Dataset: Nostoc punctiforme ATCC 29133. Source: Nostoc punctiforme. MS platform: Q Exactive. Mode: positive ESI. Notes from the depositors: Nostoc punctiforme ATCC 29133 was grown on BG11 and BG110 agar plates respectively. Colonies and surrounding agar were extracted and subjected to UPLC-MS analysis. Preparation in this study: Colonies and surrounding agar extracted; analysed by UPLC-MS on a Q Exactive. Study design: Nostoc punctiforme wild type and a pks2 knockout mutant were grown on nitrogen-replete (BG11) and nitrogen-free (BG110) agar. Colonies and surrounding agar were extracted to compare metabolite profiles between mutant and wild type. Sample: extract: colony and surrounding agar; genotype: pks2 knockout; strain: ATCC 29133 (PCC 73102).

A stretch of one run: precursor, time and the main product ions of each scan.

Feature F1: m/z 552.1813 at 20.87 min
mz, rel. int. [%]
467.2031, 100
550.6265, 40
468.2063, 31
355.0779, 12
469.2023, 7
107.9668, 4
243.9406, 4
226.9500, 4
356.0819, 3
311.0890, 3
483.1771, 3
158.9635, 3
89.0597, 2

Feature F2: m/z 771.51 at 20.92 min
mz, rel. int. [%]
195.0022, 100
226.9505, 52
467.2030, 29
577.5168, 10
362.9246, 10
158.9633, 5
578.5201, 4
243.9409, 4
599.5009, 4
294.9372, 3
90.9766, 3
196.0057, 3
771.5001, 3
89.0599, 2

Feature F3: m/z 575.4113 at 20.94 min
mz, rel. int. [%]
467.2032, 100
575.4117, 77
73.0278, 32
468.2062, 22
89.0588, 12
133.0856, 9
226.9504, 8
573.4299, 7
355.0781, 5
243.9409, 5
97.1001, 5
205.1063, 4
101.0698, 4
216.9220, 4
158.9635, 4
83.0846, 4
95.0844, 4
177.1115, 3

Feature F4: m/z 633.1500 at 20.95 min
mz, rel. int. [%]
633.1475, 100
226.9506, 15
158.9636, 2
90.9770, 1
358.0658, 1
357.0656, 1
356.0711, 1
243.9396, 1

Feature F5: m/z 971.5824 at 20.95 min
mz, rel. int. [%]
971.5806, 100
467.2029, 12
819.5084, 8
938.5845, 4
226.9503, 3
633.3884, 3
198.9731, 2
92.0457, 2
939.5812, 1
468.2090, 1
969.6549, 1
243.9417, 1
820.4988, 1
833.5218, 1
897.5009, 1
673.7519, 1
790.0290, 1
90.9769, 1

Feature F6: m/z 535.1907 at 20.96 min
mz, rel. int. [%]
467.2030, 100
468.2061, 26
495.2985, 15
355.0779, 14
226.9506, 5
158.9636, 4
469.2027, 4
107.9668, 4
243.9406, 3
311.0883, 3
299.0603, 3
73.0288, 2
356.0800, 2

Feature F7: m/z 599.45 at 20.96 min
mz, rel. int. [%]
599.4470, 100
226.9506, 43
243.9407, 41
158.9635, 18
107.9668, 13
597.4331, 12
90.9768, 9
175.9536, 6
260.9307, 2
259.9132, 2
255.2318, 2
242.9246, 1
311.9283, 1
89.0599, 1
597.8913, 1
133.0855, 1
69.0453, 1
123.9404, 1

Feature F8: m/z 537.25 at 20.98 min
mz, rel. int. [%]
537.2502, 100
467.2032, 60
468.2064, 32
495.2985, 16
469.2041, 14
355.0782, 11
299.0603, 6
226.9506, 6
496.3017, 6
403.2409, 4
158.9637, 4
311.0893, 4
356.0824, 3
455.2554, 3
470.2054, 2
497.3130, 2
198.9628, 2
107.9660, 2

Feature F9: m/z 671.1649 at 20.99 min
mz, rel. int. [%]
467.2030, 100
468.2057, 25
669.3250, 14
226.9507, 13
243.9408, 9
355.0775, 4
469.2017, 4
158.9635, 4
669.4347, 3
107.9666, 3
133.0856, 2
407.8433, 2

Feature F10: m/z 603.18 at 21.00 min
mz, rel. int. [%]
467.2030, 100
468.2061, 25
355.0782, 12
226.9504, 9
601.4567, 6
243.9406, 6
158.9636, 4
107.9666, 3
311.0880, 3
469.2021, 3
407.8410, 2
90.9768, 2

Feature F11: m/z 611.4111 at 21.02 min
mz, rel. int. [%]
611.4083, 100
435.3791, 71
355.0684, 20
436.3825, 20
609.1708, 8
223.0627, 8
91.0577, 8
356.0698, 7
339.1548, 7
285.0078, 6
226.9510, 5
299.0595, 5
467.1997, 5
270.9752, 4
477.3854, 4
254.0484, 4
239.0929, 4
357.0634, 4

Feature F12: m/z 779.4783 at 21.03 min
mz, rel. int. [%]
198.9735, 100
779.4698, 55
591.5319, 20
226.9508, 11
589.5152, 9
467.2049, 8
777.5754, 8
216.9845, 7
523.2437, 5
243.9398, 4
501.2529, 4
206.0168, 4
95.0853, 4
590.5119, 3
216.9202, 3
468.1996, 3
301.2092, 2

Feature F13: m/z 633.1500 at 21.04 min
mz, rel. int. [%]
633.1470, 100
226.9504, 35
158.9634, 5
90.9765, 3
362.9236, 1
243.9397, 1
357.0685, 1

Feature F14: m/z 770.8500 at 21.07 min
mz, rel. int. [%]
226.9504, 100
195.0021, 87
362.9244, 20
158.9633, 9
577.5171, 9
243.9407, 6
294.9374, 6
90.9767, 5
227.9538, 4
599.5033, 4
467.2040, 3
430.9122, 3
578.5190, 3
196.0057, 2
633.3900, 2

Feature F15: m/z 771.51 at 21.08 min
mz, rel. int. [%]
226.9505, 100
195.0022, 85
362.9247, 17
467.2028, 13
577.5178, 8
158.9633, 7
243.9407, 5
294.9376, 5
90.9765, 5
227.9538, 4
578.5187, 4
430.9114, 3
89.0599, 2
599.5015, 2
176.9917, 2

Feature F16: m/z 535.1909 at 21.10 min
mz, rel. int. [%]
467.2030, 100
468.2060, 25
355.0781, 14
226.9506, 8
158.9635, 7
107.9667, 6
243.9407, 6
299.0604, 4
90.9768, 3
311.0883, 3
469.2037, 3
175.9540, 2
495.2995, 2
73.0288, 2
198.9645, 2
356.0816, 2

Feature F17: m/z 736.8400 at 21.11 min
mz, rel. int. [%]
226.9505, 100
243.9407, 82
158.9635, 17
107.9667, 11
90.9767, 9
563.5005, 8
311.9279, 7
379.9137, 6
328.9176, 6
175.9538, 5
242.9251, 5
599.4476, 5
227.9542, 4
564.5006, 4
259.9141, 4
362.9249, 3
260.9305, 3
396.9054, 3

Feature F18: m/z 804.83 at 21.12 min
mz, rel. int. [%]
226.9505, 100
243.9406, 71
198.9736, 24
158.9635, 13
379.9144, 13
311.9278, 12
362.9256, 9
90.9766, 8
107.9667, 6
396.9049, 6
328.9173, 5
242.9250, 5
467.2008, 4
617.5479, 4
259.9144, 4
227.9540, 4
464.8915, 3
260.9303, 3

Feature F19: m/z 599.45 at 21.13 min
mz, rel. int. [%]
226.9505, 100
243.9406, 95
599.4471, 79
158.9634, 41
107.9667, 29
90.9768, 21
175.9535, 15
597.4318, 12
242.9244, 8
259.9146, 7
123.9405, 5
260.9312, 5
89.0599, 4
106.9507, 3
133.0854, 3
174.9370, 2

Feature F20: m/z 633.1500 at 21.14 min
mz, rel. int. [%]
226.9505, 100
158.9634, 15
633.1475, 13
90.9767, 7
362.9245, 5
294.9373, 2

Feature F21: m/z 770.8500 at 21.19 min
mz, rel. int. [%]
226.9506, 100
195.0022, 19
362.9246, 18
158.9634, 7
294.9377, 6
90.9765, 4
227.9536, 3
430.9118, 3

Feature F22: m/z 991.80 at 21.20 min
mz, rel. int. [%]
226.9504, 100
362.9243, 53
447.9021, 32
243.9406, 26
379.9143, 26
430.9110, 23
242.9242, 21
311.9276, 16
378.8990, 12
158.9632, 11
90.9767, 10
294.9377, 10
648.7674, 7
698.7450, 5
446.8875, 5
467.2037, 4
363.9275, 4
630.7568, 3

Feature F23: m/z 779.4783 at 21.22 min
mz, rel. int. [%]
198.9735, 100
779.4743, 59
591.5316, 23
589.5179, 12
226.9508, 10
590.5218, 6
216.9847, 5
777.5751, 5
523.2402, 4
216.9217, 3
206.0173, 3
592.5309, 3
158.9634, 3
243.9402, 2
95.0856, 2
501.2547, 2
90.9767, 2
97.1011, 2

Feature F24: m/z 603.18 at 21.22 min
mz, rel. int. [%]
467.2029, 100
468.2055, 23
355.0775, 12
226.9505, 12
601.4583, 9
243.9412, 5
264.9273, 4
352.8330, 4
601.2603, 4
311.0882, 4
158.9609, 3
107.9646, 3
469.2060, 2
128.9507, 2

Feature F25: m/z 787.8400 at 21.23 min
mz, rel. int. [%]
226.9505, 100
195.0023, 38
242.9243, 33
243.9412, 29
362.9246, 13
158.9633, 11
379.9152, 8
311.9280, 8
311.2931, 7
90.9766, 6
558.7963, 6
540.7882, 5
378.8990, 4
294.9385, 4
490.8109, 4
227.9531, 4
244.9211, 4
447.9041, 3

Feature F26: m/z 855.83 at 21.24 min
mz, rel. int. [%]
226.9504, 100
242.9242, 34
243.9408, 29
362.9245, 23
379.9147, 14
378.8983, 10
311.9276, 9
447.9025, 8
158.9631, 6
294.9373, 6
90.9767, 5
430.9102, 5
467.2020, 5
310.9127, 5
558.7991, 4
227.9530, 4
787.4862, 4
540.7891, 4

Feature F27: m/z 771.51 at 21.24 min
mz, rel. int. [%]
226.9506, 100
195.0023, 59
362.9247, 18
158.9635, 8
294.9378, 6
577.5159, 6
90.9766, 5
227.9540, 4
430.9117, 3
599.4992, 2
196.0058, 2
467.2043, 2

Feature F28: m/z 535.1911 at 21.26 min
mz, rel. int. [%]
467.2031, 100
468.2061, 26
355.0782, 13
299.0602, 8
226.9508, 5
73.0288, 4
469.2055, 3
89.0599, 3
311.0878, 3
167.0550, 3
195.0024, 3
158.9639, 2
107.9668, 2
533.3980, 2
198.9643, 2
133.0854, 2

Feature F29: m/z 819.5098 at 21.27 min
mz, rel. int. [%]
198.9734, 100
819.5062, 55
467.2030, 9
216.9837, 6
537.2514, 5
515.2704, 5
226.9504, 5
327.2261, 4
599.4455, 4
463.2168, 4

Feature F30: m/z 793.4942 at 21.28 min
mz, rel. int. [%]
198.9736, 100
793.4899, 52
603.5325, 49
604.5352, 26
791.5535, 9
311.2933, 9
265.2512, 7
216.9844, 6
605.5364, 5
95.0858, 4
199.9766, 4
537.2535, 4
81.0700, 4
339.2885, 4
226.9500, 4
480.8209, 4
109.1009, 4
97.1012, 3

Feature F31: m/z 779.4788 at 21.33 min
mz, rel. int. [%]
198.9736, 100
779.4752, 61
591.5316, 37
589.5162, 14
590.5219, 10
216.9835, 7
523.2384, 5
95.0858, 5
206.0180, 5
501.2555, 4
467.2032, 3
81.0703, 3
199.9770, 3
120.9660, 3
109.1013, 3
592.5340, 3
83.0859, 3
777.5683, 2

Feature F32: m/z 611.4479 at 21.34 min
mz, rel. int. [%]
611.4422, 100
435.3791, 41
436.3830, 12
355.0687, 5
609.4353, 5
90.9768, 3
226.9504, 3
239.0938, 2
356.0690, 2
158.9634, 2
357.0645, 1
89.0600, 1
85.0763, 1
285.0093, 1
272.9438, 1
299.0587, 1
341.2034, 1
477.3895, 1

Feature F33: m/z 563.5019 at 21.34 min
mz, rel. int. [%]
563.5001, 100
95.0857, 64
81.0703, 56
83.0859, 52
71.0861, 48
561.5054, 46
109.1012, 46
57.0705, 41
69.0704, 36
85.1014, 35
89.0600, 27
123.1163, 26
97.1011, 25
135.1167, 25
133.0857, 23
67.0548, 22
224.0163, 21
121.1010, 20

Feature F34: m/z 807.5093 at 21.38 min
mz, rel. int. [%]
198.9736, 100
807.5118, 68
85.0762, 32
805.4933, 24
467.2014, 20
617.5476, 18
350.8889, 5
618.5421, 5
432.3010, 5
506.8302, 5
469.1151, 4
85.8868, 4
226.1729, 4
59.0610, 4

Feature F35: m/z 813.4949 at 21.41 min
mz, rel. int. [%]
339.2873, 100
475.2107, 95
773.4598, 74
813.4911, 73
339.2208, 37
757.4648, 30
531.2375, 29
195.0021, 28
321.2090, 25
340.2907, 25
325.2725, 21
313.2736, 20
549.2491, 20
717.4362, 16
461.1965, 16
476.2160, 15
493.2250, 13
457.2052, 8

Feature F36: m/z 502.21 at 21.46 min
mz, rel. int. [%]
232.9271, 100
250.9376, 70
255.9429, 32
416.8371, 27
388.8430, 25
273.9534, 19
391.1445, 17
214.9162, 12
415.1802, 12
414.1611, 12
409.8539, 10
434.8495, 10
84.9599, 10
406.8541, 8
362.8846, 7
410.8517, 7
433.1956, 7
419.8541, 7

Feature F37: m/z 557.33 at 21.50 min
mz, rel. int. [%]
362.8844, 100
232.9271, 86
380.8949, 69
250.9376, 57
385.9002, 31
344.8732, 26
255.9430, 25
403.9107, 15
474.8315, 14
273.9536, 13
214.9157, 13
492.8416, 11
363.8876, 7
466.8348, 6
457.8291, 6
364.8850, 5
381.8980, 5
426.9268, 4

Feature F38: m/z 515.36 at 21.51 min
mz, rel. int. [%]
232.9272, 100
250.9377, 80
362.8846, 44
380.8951, 29
255.9427, 25
475.2112, 17
273.9537, 16
214.9165, 16
353.1255, 14
385.9001, 11
344.8732, 11
84.9599, 9
398.8317, 9
416.8439, 9
335.1147, 7
426.8295, 7
405.1613, 6
403.9127, 6

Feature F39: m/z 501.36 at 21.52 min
mz, rel. int. [%]
232.9272, 100
250.9375, 74
255.9430, 30
391.1454, 23
273.9533, 16
214.9159, 15
415.1791, 14
409.8548, 12
414.1592, 12
362.8837, 11
84.9599, 11
410.8487, 11
419.8500, 7
400.8493, 7
380.8919, 6
421.3657, 6
236.9198, 6
418.8658, 6

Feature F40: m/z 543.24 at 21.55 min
mz, rel. int. [%]
232.9272, 100
250.9377, 66
385.0822, 47
497.2072, 44
275.1155, 39
416.8384, 36
479.1976, 27
388.8432, 23
255.9431, 23
367.0727, 19
272.9576, 19
451.8300, 18
273.9534, 17
323.0827, 16
434.8491, 14
362.8825, 14
214.9162, 13
305.0717, 13

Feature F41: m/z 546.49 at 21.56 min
mz, rel. int. [%]
546.4858, 100
232.9272, 28
250.9376, 19
528.4753, 9
416.8387, 8
388.8426, 7
255.9430, 6
273.9543, 4
529.4790, 3
84.9601, 3
214.9166, 3
204.9319, 2
434.8490, 1
461.8315, 1
484.1918, 1
362.8847, 1
406.8550, 1
433.1764, 1

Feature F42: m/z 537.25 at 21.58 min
mz, rel. int. [%]
537.2497, 100
232.9272, 90
250.9376, 64
255.9431, 23
299.0600, 17
273.9534, 17
214.9167, 12
466.8322, 11
282.9037, 10
449.1973, 10
457.8277, 7
84.9600, 6
167.0549, 5
300.0617, 5
471.1881, 5
435.3457, 5
300.9141, 5
236.9207, 4

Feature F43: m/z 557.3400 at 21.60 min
mz, rel. int. [%]
362.8843, 100
380.8948, 69
232.9270, 47
474.8311, 45
250.9375, 33
385.9001, 31
492.8417, 29
344.8731, 21
403.9108, 13
255.9429, 13
515.8583, 12
466.8375, 10
214.9157, 8
457.8294, 8
273.9535, 7
475.8372, 7
363.8875, 6
478.3415, 5

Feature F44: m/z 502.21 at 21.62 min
mz, rel. int. [%]
232.9270, 100
388.8436, 87
250.9375, 79
416.8380, 76
391.1435, 34
255.9427, 33
434.8489, 30
406.8539, 27
273.9534, 25
414.1588, 20
409.8537, 20
415.1804, 18
84.9597, 16
214.9161, 14
410.8511, 12
400.8510, 11
457.8647, 11
429.8700, 11

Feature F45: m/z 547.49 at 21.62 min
mz, rel. int. [%]
547.4891, 100
232.9273, 61
250.9376, 43
528.4761, 23
447.8246, 19
456.8310, 17
350.8905, 14
255.9433, 13
220.9333, 13
90.9767, 12
214.9163, 11
485.1998, 10
273.9534, 9
282.9031, 9
468.3410, 9
84.9601, 8
529.4774, 8
448.3289, 7

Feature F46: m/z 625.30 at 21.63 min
mz, rel. int. [%]
625.3021, 100
474.8323, 31
492.8409, 22
232.9268, 20
282.9036, 15
250.9378, 14
362.8842, 11
515.8591, 8
412.8613, 7
380.8928, 7
534.7944, 7
430.8722, 6
514.7897, 6
515.7882, 5
300.9151, 5
273.9542, 5
255.9428, 4
536.7778, 4

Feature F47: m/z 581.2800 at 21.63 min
mz, rel. int. [%]
581.2762, 100
232.9272, 25
250.9375, 21
466.8219, 12
255.9433, 6
273.9525, 6
515.7971, 5
214.9169, 4
362.8846, 4
512.8100, 4
487.7985, 4
493.7979, 3
468.3194, 3
481.8091, 3
504.7924, 3
508.7896, 3
472.8072, 3
92.0458, 2

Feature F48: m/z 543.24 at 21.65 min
mz, rel. int. [%]
232.9272, 100
416.8384, 66
250.9379, 58
388.8435, 52
497.2058, 47
385.0817, 39
275.1158, 32
255.9430, 29
451.8311, 28
272.9577, 24
434.8501, 23
479.1970, 21
367.0710, 19
323.0814, 18
463.3364, 17
273.9524, 17
362.8853, 16
460.8336, 15

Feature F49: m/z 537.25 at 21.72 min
mz, rel. int. [%]
537.2496, 100
232.9271, 50
250.9374, 35
299.0605, 20
255.9422, 12
282.9039, 10
167.0546, 8
449.1963, 8
273.9541, 8
300.9131, 7
466.8239, 7
214.9167, 6
300.0603, 5
336.8859, 5
415.0353, 5
435.3464, 5
301.0587, 3
84.9601, 3

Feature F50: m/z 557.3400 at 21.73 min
mz, rel. int. [%]
362.8844, 100
380.8951, 67
232.9272, 65
250.9377, 49
385.9001, 28
344.8731, 25
255.9428, 18
474.8316, 15
403.9113, 12
214.9162, 11
273.9532, 9
492.8420, 8
363.8880, 7
364.8866, 4
381.9002, 4
382.8949, 4
466.8348, 3
398.9060, 3

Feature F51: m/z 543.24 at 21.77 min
mz, rel. int. [%]
416.8375, 100
388.8435, 84
232.9272, 81
250.9372, 53
497.2077, 44
275.1165, 42
434.8503, 42
385.0825, 39
479.1953, 28
451.8290, 22
406.8534, 21
362.8835, 19
457.8642, 17
272.9574, 15
367.0720, 14
305.0732, 14
255.9429, 13
323.0803, 13

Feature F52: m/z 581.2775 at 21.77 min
mz, rel. int. [%]
581.2759, 100
466.8201, 23
232.9268, 17
250.9377, 13
255.9428, 7
484.8209, 3
467.8213, 3
492.7982, 3
84.9599, 3
273.9517, 3
493.7998, 3
362.8836, 3
380.8955, 3
214.9174, 2
472.8081, 2
248.2535, 2
478.1357, 2
180.0155, 2

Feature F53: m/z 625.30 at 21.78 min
mz, rel. int. [%]
625.3023, 100
282.9044, 26
362.8846, 23
474.8300, 22
492.8426, 19
380.8948, 18
300.9133, 13
232.9276, 13
344.8754, 6
250.9386, 5
255.9411, 5
534.7988, 4
84.9598, 3
290.3062, 3
251.2281, 3
101.8999, 3
66.8983, 3

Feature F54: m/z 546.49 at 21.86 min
mz, rel. int. [%]
546.4860, 100
416.8366, 34
388.8420, 28
232.9281, 19
250.9375, 12
434.8481, 12
528.4752, 9
454.8268, 7
406.8527, 7
457.8667, 7
404.9684, 7
417.8409, 4
255.9413, 4
476.8069, 3
389.8456, 3
370.8688, 3
457.8044, 3
529.4822, 3

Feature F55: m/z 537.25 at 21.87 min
mz, rel. int. [%]
537.2493, 100
232.9270, 34
250.9378, 29
299.0608, 25
282.9027, 16
300.9139, 10
466.8225, 9
255.9430, 9
273.9546, 8
167.0549, 8
300.0609, 7
336.8854, 6
449.1933, 4
435.3442, 4
107.9669, 3
359.0264, 3
428.8605, 3
415.0355, 3

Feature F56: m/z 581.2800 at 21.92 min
mz, rel. int. [%]
581.2756, 100
466.8216, 36
232.9280, 18
250.9359, 10
484.4781, 3
255.9417, 3
487.7855, 3
86.0963, 2
214.9148, 2
506.7894, 2
111.9909, 2

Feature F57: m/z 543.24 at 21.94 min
mz, rel. int. [%]
416.8384, 100
388.8428, 83
434.8500, 40
232.9265, 38
250.9369, 29
406.8522, 25
497.2070, 21
385.0812, 18
275.1146, 17
457.8633, 16
479.1974, 15
460.8352, 14
380.8954, 12
362.8844, 7
367.0699, 6
272.9565, 5
293.1258, 5
323.0805, 5

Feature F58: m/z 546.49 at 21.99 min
mz, rel. int. [%]
546.4858, 100
416.8377, 55
388.8423, 48
232.9263, 26
434.8522, 24
454.8255, 18
250.9363, 14
390.8435, 6
406.8544, 6
443.8212, 6
528.4745, 6
476.8123, 6
404.9675, 6
418.8356, 6
426.8303, 5
477.8051, 5
370.8691, 5
472.8237, 5
